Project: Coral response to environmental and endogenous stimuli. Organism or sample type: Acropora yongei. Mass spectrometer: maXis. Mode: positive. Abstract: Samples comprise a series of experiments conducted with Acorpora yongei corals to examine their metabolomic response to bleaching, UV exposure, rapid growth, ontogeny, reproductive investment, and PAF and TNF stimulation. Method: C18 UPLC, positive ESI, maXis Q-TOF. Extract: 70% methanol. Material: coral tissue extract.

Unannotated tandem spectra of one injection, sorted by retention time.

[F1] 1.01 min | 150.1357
106.067 90
107.078 75
109.089 51
113.980 63
116.926 78
118.065 75
120.079 114
121.084 68
122.102 98
134.096 283
134.943 236
135.103 999
136.101 59
148.112 64

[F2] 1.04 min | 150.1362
117.985 111
119.071 55
119.873 75
120.078 225
120.937 100
121.090 46
134.095 546
134.945 92
135.076 89
135.104 999
136.110 132

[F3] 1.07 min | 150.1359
95.078 192
108.079 111
115.053 174
116.935 136
120.077 230
121.088 164
121.992 86
134.095 656
135.102 999
136.110 144
136.915 43

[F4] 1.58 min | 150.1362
87.957 243
104.009 156
106.061 192
107.073 219
116.926 288
117.053 369
118.980 162
120.078 126
133.982 231
134.095 984
135.103 999
136.129 174
144.942 129
148.110 219

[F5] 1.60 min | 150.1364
105.053 104
107.074 74
115.053 126
116.933 104
120.078 209
133.081 47
134.097 853
134.943 239
135.030 85
135.104 999
136.104 139
146.899 88

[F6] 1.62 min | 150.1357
105.059 85
106.069 95
107.076 134
110.963 142
116.927 104
119.071 104
120.078 235
122.095 85
132.073 116
134.094 500
135.026 69
135.103 999
136.106 181
145.979 75

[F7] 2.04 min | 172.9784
97.958 265
104.011 328
116.965 270
118.932 261
123.021 274
124.972 734
133.979 531
134.942 444
135.941 278
138.952 883
142.985 526
156.960 999
166.959 481
167.009 344

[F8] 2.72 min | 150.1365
93.070 61
106.063 114
107.075 137
116.930 63
120.079 213
121.081 56
122.020 78
122.097 81
134.095 508
135.103 999
136.109 197
137.116 57
138.166 65
148.112 54

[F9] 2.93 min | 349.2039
168.859 599
184.887 853
195.104 640
207.886 653
209.079 666
209.888 680
217.936 853
236.946 640
260.916 853
272.890 866
290.891 866
300.866 853
312.383 999
319.010 719

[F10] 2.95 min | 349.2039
127.035 629
165.133 780
176.993 780
191.984 835
223.093 794
240.871 712
244.925 726
246.875 739
250.941 753
268.907 767
269.939 999
278.909 821
279.914 821
335.348 849

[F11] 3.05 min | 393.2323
153.021 824
158.923 712
199.091 675
215.063 687
229.961 675
252.909 662
255.902 837
264.936 774
273.857 675
284.870 912
305.902 737
316.891 774
330.377 999
375.177 699

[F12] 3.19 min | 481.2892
143.079 851
229.032 950
244.047 868
293.100 934
304.831 868
309.173 950
314.878 885
315.157 900
325.354 934
347.030 934
350.125 868
355.396 950
369.314 999
388.884 868

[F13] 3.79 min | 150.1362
106.058 59
107.072 140
108.082 41
116.930 33
119.075 38
120.080 169
121.084 106
132.080 52
134.031 54
134.096 700
134.936 57
135.104 999
136.107 245
148.115 48

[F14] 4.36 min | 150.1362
105.065 32
106.065 36
107.075 39
116.933 67
117.070 45
119.074 65
120.080 135
122.095 33
134.096 508
135.103 999
136.107 106
136.936 30
148.113 37

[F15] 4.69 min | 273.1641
105.068 361
113.985 256
125.100 214
150.059 183
161.131 284
203.091 217
204.129 196
206.116 266
206.966 178
226.124 194
231.142 287
244.131 999
253.133 614

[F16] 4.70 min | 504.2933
95.086 972
118.995 756
183.062 756
184.065 891
184.102 824
221.082 796
233.101 729
266.104 796
363.144 756
370.198 986
390.078 689
432.831 702
468.245 743
502.483 999

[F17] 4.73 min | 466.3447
158.081 364
198.114 237
209.131 507
213.163 422
225.166 267
227.145 276
243.168 285
250.979 231
255.170 261
294.862 234
319.244 565
337.250 999
412.282 893
413.286 410

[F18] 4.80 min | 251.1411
97.044 212
114.959 185
121.027 999
125.011 192
137.099 205
149.059 652
150.065 205
165.926 202
166.103 215
200.937 182
201.949 192
206.128 199
234.937 208
234.945 202

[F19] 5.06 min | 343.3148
109.099 140
126.052 138
136.043 172
145.064 179
145.103 172
196.951 133
227.907 142
233.846 163
240.230 999
241.237 129
242.248 158
255.883 199
283.927 129
305.061 127

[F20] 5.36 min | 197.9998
120.951 324
122.947 999
131.984 224
138.958 412
140.959 280
148.973 236
150.952 264
156.964 392
158.971 863
170.113 260
174.972 735
175.968 220
176.979 360
192.975 240

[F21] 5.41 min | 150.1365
91.053 33
106.066 40
107.075 55
120.080 209
121.083 56
122.097 52
132.083 46
134.096 502
135.104 999
136.107 130

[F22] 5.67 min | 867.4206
437.176 32
451.315 33
453.167 999
453.375 32
454.172 198
455.171 105
455.913 36
456.170 63
479.127 32

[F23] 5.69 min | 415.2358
107.086 247
107.963 121
119.085 999
129.051 140
133.062 227
135.076 334
166.067 115
224.066 134
225.977 125
295.129 123
301.101 134
306.018 140
330.171 157
355.907 136

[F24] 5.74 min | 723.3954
295.121 733
309.137 666
347.203 733
373.270 706
395.164 666
437.209 773
442.255 693
459.188 786
521.839 812
543.819 999
557.343 706
565.472 906
593.041 972
616.799 799

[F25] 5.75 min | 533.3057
139.077 657
160.120 504
185.042 999
247.124 628
293.213 504
305.189 552
317.213 457
323.145 457
325.120 476
368.392 533
421.245 495
439.864 581
517.280 514
531.301 638

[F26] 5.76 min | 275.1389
93.070 252
105.020 277
105.071 259
111.019 504
112.988 274
123.080 221
131.001 999
133.028 306
149.011 504
156.036 407
170.963 287
188.973 230
210.951 274
227.025 356

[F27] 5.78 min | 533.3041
97.066 462
185.043 999
194.099 503
231.046 475
337.392 448
352.207 441
363.975 386
390.389 414
396.695 441
419.881 420
435.241 393
477.968 400
499.285 427
531.207 586

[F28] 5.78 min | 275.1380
98.975 423
111.010 225
112.991 319
118.033 241
118.076 221
119.015 221
127.044 264
131.001 999
147.035 215
149.014 660
156.034 234
167.022 378
203.025 296
211.981 215

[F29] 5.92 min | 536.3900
104.106 999
105.111 102
132.101 210
133.106 113
146.085 61
234.132 92
307.185 62
335.216 59
344.838 57
366.881 76
377.045 62
432.239 60
450.830 78
453.174 66

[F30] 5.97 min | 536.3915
104.106 999
182.050 276
206.919 240
252.149 267
265.104 289
312.991 231
330.384 325
332.402 298
343.896 235
354.870 258
387.214 267
433.187 235
442.263 249
476.232 294

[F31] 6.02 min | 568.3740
113.072 113
125.000 122
184.072 999
186.074 101
193.086 97
199.024 93
211.095 128
226.956 132
267.219 95
321.150 101
321.870 97
387.853 97
398.881 97
464.313 109

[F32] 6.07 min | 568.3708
99.082 59
104.107 324
124.996 53
166.057 54
184.073 999
258.114 59
283.894 53
383.207 55
397.190 53
446.199 53
462.283 59
467.337 57
481.001 64
550.323 144

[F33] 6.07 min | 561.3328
104.105 999
132.103 346
137.094 278
195.096 284
244.184 290
265.134 335
360.921 284
388.894 284
393.226 307
404.206 375
433.271 295
449.839 295
522.641 329
561.326 454

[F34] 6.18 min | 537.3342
139.113 647
209.076 602
257.123 726
292.151 726
297.108 817
308.939 669
347.283 567
375.266 613
417.293 602
449.189 817
455.164 704
518.409 647
521.227 613
535.318 999

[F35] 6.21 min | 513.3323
108.968 881
124.049 999
135.003 779
163.075 813
221.120 881
254.034 728
263.158 863
265.076 745
306.962 711
408.228 779
440.805 796
473.886 881
491.802 898
510.352 847

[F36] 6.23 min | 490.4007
104.106 999
132.103 309
133.099 111
178.105 176
230.940 118
264.881 98
267.083 102
291.190 119
337.236 100
346.897 105
368.870 116
379.868 102
461.299 114
472.319 102

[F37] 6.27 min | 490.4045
104.106 681
132.103 999
178.103 300
213.123 369
234.141 289
239.082 294
266.893 306
292.852 317
321.206 283
363.177 289
393.837 300
400.022 306
431.279 294
445.320 329

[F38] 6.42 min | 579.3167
115.040 143
209.084 135
212.984 155
230.992 231
237.007 148
249.004 197
263.129 162
353.268 999
354.265 251
355.261 207
365.152 155
388.853 165
414.846 180
495.118 135

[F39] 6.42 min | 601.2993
113.055 854
220.934 854
262.925 805
268.003 805
275.044 934
277.127 870
366.142 854
379.224 983
404.850 805
405.314 805
405.350 999
413.254 967
453.031 967
563.365 757

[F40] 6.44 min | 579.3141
163.108 117
201.064 148
235.129 143
249.002 225
271.078 136
281.070 124
283.146 127
337.915 127
341.048 237
353.263 999
445.300 120
511.891 124
577.368 127
579.307 136

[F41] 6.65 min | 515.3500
153.090 999
183.067 812
197.072 937
214.920 921
258.939 765
276.882 890
336.917 718
353.271 812
372.872 827
402.838 937
435.938 765
443.995 749
459.310 780
471.278 999

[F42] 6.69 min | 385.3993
120.090 77
141.946 92
157.020 94
183.933 77
184.995 96
191.070 82
203.045 86
239.083 104
282.859 83
298.111 85
324.327 999
325.329 257
326.328 98
332.236 80

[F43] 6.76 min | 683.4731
107.967 649
195.093 833
268.948 899
336.215 766
361.053 999
367.117 983
409.197 750
469.391 649
481.227 732
503.103 816
538.316 750
552.323 732
555.494 666
588.765 816

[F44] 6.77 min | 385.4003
134.945 73
140.006 79
145.100 69
158.966 77
255.126 107
260.080 80
274.842 72
300.890 87
309.186 76
322.170 75
324.324 999
325.329 154
326.320 77
354.874 65

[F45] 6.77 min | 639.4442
184.065 719
221.117 679
236.137 626
237.153 693
327.147 613
350.199 653
352.172 732
411.273 906
418.293 785
486.783 666
523.833 719
573.328 693
637.309 906
637.385 999

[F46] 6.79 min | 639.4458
165.089 845
237.142 676
244.987 999
289.149 830
321.235 953
329.152 814
329.199 861
333.158 676
377.896 814
440.838 707
442.964 784
454.791 968
514.759 830
528.732 799

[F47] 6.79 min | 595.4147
134.049 999
203.099 717
279.165 704
296.152 717
301.130 627
308.907 845
335.127 692
368.183 589
377.877 717
439.970 692
459.936 679
477.302 768
535.297 717
593.408 961

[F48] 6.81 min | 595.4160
123.001 715
197.108 547
301.135 757
315.161 526
317.118 547
325.088 589
352.229 747
405.852 505
417.298 610
435.066 641
447.899 515
492.248 547
533.388 547
593.321 999

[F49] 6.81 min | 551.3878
153.090 658
244.934 588
250.163 928
262.925 811
270.316 705
300.903 764
301.135 588
302.906 588
356.913 799
368.794 717
378.856 635
465.243 999
491.339 635
493.349 858

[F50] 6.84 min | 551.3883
115.072 639
163.073 616
226.950 883
229.195 674
240.917 651
249.110 999
262.919 627
290.206 639
333.282 697
336.848 674
411.953 871
473.363 674
548.361 697
549.389 790

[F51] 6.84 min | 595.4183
210.075 999
240.099 724
247.129 768
265.108 855
300.887 753
317.182 739
335.126 912
347.257 999
384.112 695
400.892 912
441.847 941
492.774 739
592.389 855
592.423 926

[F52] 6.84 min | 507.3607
158.961 756
209.084 769
216.941 688
217.120 783
220.946 769
223.105 729
301.139 904
317.813 810
322.875 769
331.232 864
362.204 756
396.881 999
422.800 918
504.288 702

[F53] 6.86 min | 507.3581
106.075 937
168.058 718
193.075 750
193.111 703
212.891 843
264.988 890
277.177 750
308.907 734
311.132 999
407.192 937
417.184 906
430.223 812
434.863 859
459.314 937

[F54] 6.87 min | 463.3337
123.078 702
153.053 891
201.048 999
247.103 702
293.170 675
301.146 702
342.865 675
391.326 729
401.258 634
419.173 648
426.836 634
457.188 796
461.286 702
461.332 729

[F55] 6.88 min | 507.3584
107.045 832
193.086 791
243.025 902
259.144 999
268.998 832
269.135 721
321.178 791
334.867 902
349.197 818
360.668 777
388.810 846
422.861 805
439.824 763
444.360 874

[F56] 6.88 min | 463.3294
123.038 763
137.134 805
155.143 805
186.089 819
281.922 749
285.159 971
294.312 777
303.155 860
323.161 777
329.278 763
335.078 819
337.162 957
347.254 999
395.276 847

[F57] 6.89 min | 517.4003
121.077 965
202.923 728
222.899 711
226.950 779
240.895 830
286.943 864
290.138 982
302.138 881
311.146 746
345.157 728
387.845 779
432.835 999
464.768 728
514.695 746

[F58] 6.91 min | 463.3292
179.042 479
209.064 406
263.121 544
276.121 544
312.031 422
343.934 471
351.187 422
391.290 471
392.279 438
397.189 520
397.237 438
401.305 414
403.277 438
405.296 999

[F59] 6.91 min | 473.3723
150.071 671
183.140 685
203.101 671
206.062 842
207.097 799
223.069 699
235.129 757
292.897 642
323.089 856
347.160 814
387.179 656
388.876 971
417.258 999
471.320 685

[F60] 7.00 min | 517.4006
123.083 791
196.946 791
207.058 749
262.919 749
318.665 638
320.223 624
324.902 708
336.892 638
354.852 721
367.168 791
371.141 666
416.826 999
459.220 638
459.301 777

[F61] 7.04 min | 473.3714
109.064 809
195.101 904
264.105 793
267.105 999
268.124 999
306.122 730
355.895 809
358.856 682
374.110 730
379.228 793
385.325 793
403.278 809
405.158 698
471.364 952

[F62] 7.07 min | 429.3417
158.969 405
160.118 528
197.077 509
226.947 415
276.892 415
281.104 650
294.203 424
311.294 999
313.154 537
316.042 509
317.210 377
331.844 575
371.225 396
386.898 462

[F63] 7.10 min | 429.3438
162.915 453
170.059 618
197.092 474
226.938 577
287.096 433
295.088 474
297.160 618
300.843 495
307.165 608
311.175 639
311.299 999
386.871 597
401.737 628
427.284 495

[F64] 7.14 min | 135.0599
106.065 342
118.066 131
119.065 122
120.078 171
121.090 999
121.841 104
122.091 180

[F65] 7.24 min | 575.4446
151.033 742
158.969 928
165.086 856
193.094 828
226.944 742
255.120 957
277.173 742
309.887 842
323.261 742
413.201 757
430.350 671
443.211 671
492.769 742
517.326 999

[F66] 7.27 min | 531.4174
125.051 840
223.086 768
251.161 782
273.162 710
292.897 956
351.146 710
381.234 999
419.157 738
455.338 710
464.814 738
473.297 695
487.820 985
508.806 681
510.243 695

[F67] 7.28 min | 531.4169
98.973 890
129.984 719
143.072 792
230.921 707
240.083 609
262.922 999
265.134 743
305.071 768
317.174 585
332.065 731
342.308 585
344.248 585
473.301 622
474.337 768

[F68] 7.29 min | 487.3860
312.865 757
321.233 999
321.960 863
341.237 666
351.199 984
364.222 863
367.193 772
371.194 757
389.242 651
401.285 833
413.306 666
429.302 727
446.855 697
485.305 939

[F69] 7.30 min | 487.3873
123.116 560
183.062 500
222.175 422
231.933 560
261.067 508
291.166 439
320.914 448
349.229 422
371.087 568
375.131 551
376.891 534
385.263 999
443.228 465
485.349 457

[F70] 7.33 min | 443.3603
139.115 739
175.007 739
202.122 547
229.925 684
237.108 889
249.176 493
257.149 643
301.139 999
307.171 520
332.232 520
343.108 616
369.180 671
371.252 848
426.232 643

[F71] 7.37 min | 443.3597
123.043 612
145.043 645
179.071 537
181.085 472
283.833 623
309.116 623
316.334 440
329.086 999
330.861 741
399.167 515
403.177 730
423.917 569
427.226 451
441.230 559

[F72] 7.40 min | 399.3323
107.088 705
180.077 617
181.077 539
194.932 509
207.097 646
247.194 509
255.122 450
287.125 999
311.297 460
314.899 627
318.203 460
318.903 470
321.281 568
342.842 460

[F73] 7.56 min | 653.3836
293.101 209
355.200 297
531.330 279
557.297 244
561.277 217
575.310 546
575.374 212
576.316 999
591.335 246
593.317 469
594.335 501
609.353 214
635.334 795
636.327 300

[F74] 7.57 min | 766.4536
132.987 117
135.003 232
135.054 212
158.969 140
423.262 130
433.891 132
561.278 130
612.306 135
635.331 125
653.347 999
654.348 437
654.422 165
655.362 150
656.343 117

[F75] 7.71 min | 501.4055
158.960 782
211.089 709
221.070 883
226.956 811
255.152 839
265.144 999
268.897 883
279.076 709
282.149 854
283.116 825
305.176 811
398.834 811
415.158 868
477.198 898

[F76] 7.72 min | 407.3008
107.086 287
109.099 226
149.027 495
169.045 322
255.069 274
277.179 248
281.178 378
289.176 239
295.154 999
296.155 408
323.229 235
345.172 243
351.181 256
405.335 235

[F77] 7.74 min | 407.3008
109.098 230
135.001 354
155.087 344
165.092 234
169.048 225
226.948 258
281.174 521
292.891 249
295.156 999
296.154 359
339.220 239
390.206 220
405.200 335
405.289 244

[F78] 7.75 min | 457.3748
135.003 672
153.049 655
160.986 786
179.104 901
195.013 786
301.047 868
331.211 835
352.821 704
356.900 966
360.859 999
370.905 753
409.989 819
419.310 688
455.179 950

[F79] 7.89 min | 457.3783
107.972 769
127.112 646
129.984 938
154.972 723
158.959 830
168.937 630
233.904 646
272.910 830
272.933 953
284.142 999
285.113 845
312.380 799
347.124 876
351.244 830

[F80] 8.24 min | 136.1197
91.054 112
92.050 70
105.059 46
106.063 174
119.073 77
120.081 293
121.089 999
122.994 39
123.052 53
134.096 135

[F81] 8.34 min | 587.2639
216.921 282
235.133 288
269.109 277
291.160 282
301.222 635
383.137 293
432.286 380
453.189 288
484.215 489
485.233 277
527.207 326
543.243 467
544.252 999
584.891 288

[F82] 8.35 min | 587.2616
128.958 666
293.169 551
364.263 609
484.230 609
499.217 643
511.206 965
517.334 965
525.204 563
527.203 666
528.255 574
529.349 563
541.233 712
544.243 999
545.268 689

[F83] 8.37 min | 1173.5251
402.170 125
567.884 83
587.222 999
588.064 90
588.228 664
589.248 77
591.530 65
764.848 139
767.162 117
968.557 73
982.100 112
1024.720 90
1025.344 79
1105.451 75

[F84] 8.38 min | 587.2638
217.158 352
244.974 321
246.947 290
309.211 300
331.228 300
333.285 331
367.221 285
393.265 269
483.204 331
484.233 274
493.817 274
527.213 725
543.242 999
544.251 357

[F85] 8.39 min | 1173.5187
557.889 84
587.223 999
588.232 430
588.331 68
589.225 72
590.230 61
832.806 94
983.706 91
1024.289 122
1060.683 70
1073.594 138
1079.412 105
1085.594 70
1100.047 122

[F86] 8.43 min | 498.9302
154.123 163
158.961 190
181.083 148
184.889 190
226.950 999
228.948 145
243.084 139
249.069 151
251.168 151
294.931 160
362.923 172
395.178 169
417.810 136
497.269 178

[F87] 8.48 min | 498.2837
133.060 199
158.961 292
226.951 999
228.951 174
254.906 208
359.240 174
361.159 186
361.246 214
361.662 217
370.171 211
387.249 171
390.876 168
437.106 183
496.269 270

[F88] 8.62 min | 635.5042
109.100 229
135.115 178
149.136 394
159.112 169
173.138 199
189.135 169
202.164 178
217.226 175
226.951 999
275.124 169
279.159 180
279.192 169
294.940 220
335.250 190

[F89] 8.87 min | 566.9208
123.041 160
158.966 340
176.972 236
197.081 153
225.071 130
226.951 999
227.956 176
236.900 353
317.179 166
362.924 223
366.856 143
379.178 180
438.211 146
505.339 160

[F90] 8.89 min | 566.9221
158.964 388
166.941 111
188.974 121
208.130 108
209.082 118
210.902 106
218.919 113
226.950 999
276.929 116
294.941 111
368.890 111
434.907 151
532.855 136
564.333 118

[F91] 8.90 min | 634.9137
107.966 189
138.052 142
158.964 277
226.952 999
242.936 173
261.112 145
277.184 240
280.938 145
323.108 261
357.283 142
362.927 243
421.864 199
445.402 167
544.862 173
